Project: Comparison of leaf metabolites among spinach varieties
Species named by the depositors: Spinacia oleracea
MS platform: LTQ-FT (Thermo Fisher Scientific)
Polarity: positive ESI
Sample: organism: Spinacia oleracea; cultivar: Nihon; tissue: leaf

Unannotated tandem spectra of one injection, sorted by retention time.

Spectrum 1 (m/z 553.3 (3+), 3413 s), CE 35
peaks = [(504.4, 27), (538.3, 24), (539.4, 48), (542.4, 30), (575.2, 31), (575.8, 57), (583.6, 25), (632.0, 100), (676.6, 33), (681.8, 34), (690.3, 76), (691.0, 50), (701.5, 30), (746.9, 32)]

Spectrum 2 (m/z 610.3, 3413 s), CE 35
peaks = [(195.1, 13), (196.2, 6), (236.2, 7), (365.2, 7), (366.2, 13), (368.2, 8), (369.3, 8), (397.2, 58), (398.2, 100), (436.2, 7), (437.3, 13), (448.2, 61), (449.2, 96), (578.3, 37)]

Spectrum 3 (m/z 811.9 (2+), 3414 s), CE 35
peaks = [(666.1, 11), (666.9, 17), (680.5, 79), (681.3, 14), (723.3, 21), (736.9, 77), (737.5, 100), (788.9, 29), (794.1, 16), (1066.4, 7), (1067.4, 9), (1165.5, 15), (1166.5, 20), (1223.6, 9)]

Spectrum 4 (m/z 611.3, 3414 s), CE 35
peaks = [(195.1, 13), (236.2, 9), (366.2, 8), (367.2, 13), (369.2, 9), (397.3, 42), (398.3, 74), (399.3, 100), (437.1, 9), (438.2, 14), (448.2, 20), (449.2, 83), (450.3, 98), (579.3, 49)]

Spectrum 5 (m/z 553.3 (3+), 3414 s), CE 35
peaks = [(425.8, 23), (457.0, 21), (460.9, 22), (532.3, 18), (538.4, 25), (542.2, 27), (575.5, 36), (631.7, 22), (632.5, 56), (676.2, 30), (677.1, 20), (690.5, 100), (701.5, 36), (747.1, 20)]

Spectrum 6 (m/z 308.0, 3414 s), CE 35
peaks = [(175.1, 9), (180.2, 3), (202.0, 29), (208.1, 7), (209.2, 9), (216.1, 2), (223.0, 3), (238.1, 4), (244.1, 96), (245.1, 13), (265.9, 47), (280.0, 100)]

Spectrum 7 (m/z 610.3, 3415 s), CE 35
peaks = [(195.1, 18), (236.1, 11), (365.1, 13), (366.2, 11), (368.2, 13), (369.3, 8), (397.2, 98), (398.2, 86), (436.3, 13), (437.2, 9), (448.2, 100), (449.2, 87), (577.3, 17), (578.3, 32)]

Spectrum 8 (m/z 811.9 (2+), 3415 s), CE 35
peaks = [(666.7, 10), (680.3, 30), (681.0, 28), (723.2, 14), (728.2, 5), (737.1, 100), (738.0, 19), (789.0, 20), (794.1, 9), (1066.7, 4), (1164.6, 5), (1165.5, 9), (1166.5, 13), (1223.5, 5)]

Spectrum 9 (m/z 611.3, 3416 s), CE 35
peaks = [(195.1, 13), (196.1, 8), (365.3, 8), (366.2, 10), (367.3, 8), (397.2, 36), (398.2, 73), (399.2, 79), (437.1, 10), (438.1, 11), (448.4, 26), (449.2, 69), (450.3, 100), (579.2, 44)]

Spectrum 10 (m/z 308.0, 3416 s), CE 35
peaks = [(175.1, 10), (180.1, 4), (202.0, 28), (208.1, 7), (209.2, 8), (216.2, 3), (223.0, 3), (238.0, 3), (244.1, 91), (245.1, 13), (266.0, 49), (280.1, 100)]

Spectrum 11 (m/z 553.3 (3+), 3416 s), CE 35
peaks = [(425.9, 19), (468.3, 19), (538.5, 22), (541.9, 25), (575.4, 35), (621.9, 40), (631.8, 38), (632.5, 22), (676.5, 36), (681.6, 17), (690.5, 100), (701.6, 21), (733.1, 26), (747.1, 16)]

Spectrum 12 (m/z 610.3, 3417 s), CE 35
peaks = [(195.1, 16), (196.2, 6), (236.2, 6), (365.3, 9), (366.2, 14), (368.2, 9), (369.2, 9), (397.3, 64), (398.2, 100), (436.2, 7), (437.2, 11), (448.2, 69), (449.2, 99), (578.2, 32)]

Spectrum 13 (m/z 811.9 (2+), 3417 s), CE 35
peaks = [(666.1, 7), (666.9, 15), (680.6, 73), (681.4, 11), (723.1, 18), (728.2, 7), (736.7, 49), (737.5, 100), (788.8, 20), (794.1, 11), (1164.6, 8), (1165.5, 15), (1166.5, 16), (1223.5, 7)]

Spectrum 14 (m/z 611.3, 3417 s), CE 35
peaks = [(195.2, 14), (196.3, 9), (367.2, 12), (369.2, 9), (370.3, 8), (397.2, 44), (398.2, 69), (399.2, 85), (437.1, 10), (438.2, 12), (448.2, 24), (449.2, 74), (450.2, 100), (579.4, 41)]

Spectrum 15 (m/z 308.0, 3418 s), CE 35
peaks = [(175.1, 10), (180.0, 3), (202.0, 23), (208.1, 7), (209.1, 9), (216.1, 2), (238.0, 3), (244.1, 91), (245.1, 15), (265.9, 49), (280.1, 100)]

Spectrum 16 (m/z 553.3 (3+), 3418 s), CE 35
peaks = [(425.8, 20), (460.5, 26), (481.1, 32), (541.8, 70), (575.5, 59), (583.4, 20), (621.9, 36), (631.9, 76), (676.3, 61), (690.2, 100), (691.0, 85), (701.2, 20), (702.0, 21), (733.1, 32)]

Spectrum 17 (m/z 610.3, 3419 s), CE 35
peaks = [(195.1, 17), (196.2, 7), (236.2, 7), (365.3, 11), (366.4, 14), (368.3, 6), (369.3, 9), (397.2, 50), (398.3, 100), (436.3, 8), (437.2, 10), (448.2, 60), (449.3, 100), (578.3, 36)]

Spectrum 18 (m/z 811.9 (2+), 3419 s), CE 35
peaks = [(666.2, 11), (666.9, 10), (680.1, 23), (680.9, 46), (723.6, 11), (728.3, 7), (736.7, 33), (737.4, 100), (788.9, 19), (793.8, 6), (794.4, 8), (1165.5, 9), (1166.6, 15), (1223.5, 8)]

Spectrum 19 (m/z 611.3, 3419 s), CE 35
peaks = [(195.1, 9), (196.2, 10), (367.3, 13), (369.2, 9), (370.2, 10), (397.2, 39), (398.2, 70), (399.2, 78), (437.2, 7), (438.1, 12), (448.2, 18), (449.2, 61), (450.2, 100), (579.4, 33)]

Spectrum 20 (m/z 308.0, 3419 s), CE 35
peaks = [(175.0, 9), (180.1, 3), (202.0, 28), (208.0, 9), (209.2, 6), (223.1, 2), (238.0, 3), (244.1, 87), (245.1, 12), (265.9, 53), (280.0, 100)]

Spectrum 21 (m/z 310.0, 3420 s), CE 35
peaks = [(177.1, 5), (180.1, 3), (202.1, 9), (204.0, 18), (208.1, 5), (209.2, 5), (211.2, 3), (240.0, 4), (244.1, 31), (245.1, 6), (246.1, 55), (247.0, 8), (268.0, 53), (282.0, 100)]

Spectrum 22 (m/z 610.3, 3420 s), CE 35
peaks = [(195.2, 14), (196.1, 6), (236.2, 8), (365.2, 6), (366.2, 15), (368.4, 7), (369.2, 11), (397.2, 47), (398.2, 100), (437.2, 15), (448.2, 46), (449.3, 96), (578.2, 33), (593.3, 5)]

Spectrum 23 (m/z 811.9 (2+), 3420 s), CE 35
peaks = [(666.1, 7), (666.9, 12), (680.2, 28), (680.9, 46), (723.5, 11), (736.7, 30), (737.4, 100), (788.9, 21), (794.1, 11), (1067.7, 5), (1164.7, 6), (1165.5, 13), (1166.5, 15), (1223.6, 7)]

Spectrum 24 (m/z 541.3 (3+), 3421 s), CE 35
peaks = [(491.3, 14), (497.7, 3), (509.6, 11), (525.2, 3), (525.9, 6), (582.7, 2), (626.3, 2), (680.0, 7), (736.5, 100), (737.4, 4)]

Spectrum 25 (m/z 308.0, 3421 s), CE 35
peaks = [(175.1, 9), (180.2, 4), (202.1, 29), (208.2, 9), (209.1, 10), (216.2, 3), (238.0, 3), (244.0, 97), (245.1, 14), (266.0, 55), (280.1, 100)]

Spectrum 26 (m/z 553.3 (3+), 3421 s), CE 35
peaks = [(451.3, 31), (457.2, 19), (481.2, 17), (504.3, 17), (538.5, 19), (541.8, 43), (575.4, 33), (621.7, 17), (622.5, 21), (632.0, 44), (690.5, 100), (691.4, 18), (701.3, 20), (733.0, 33)]
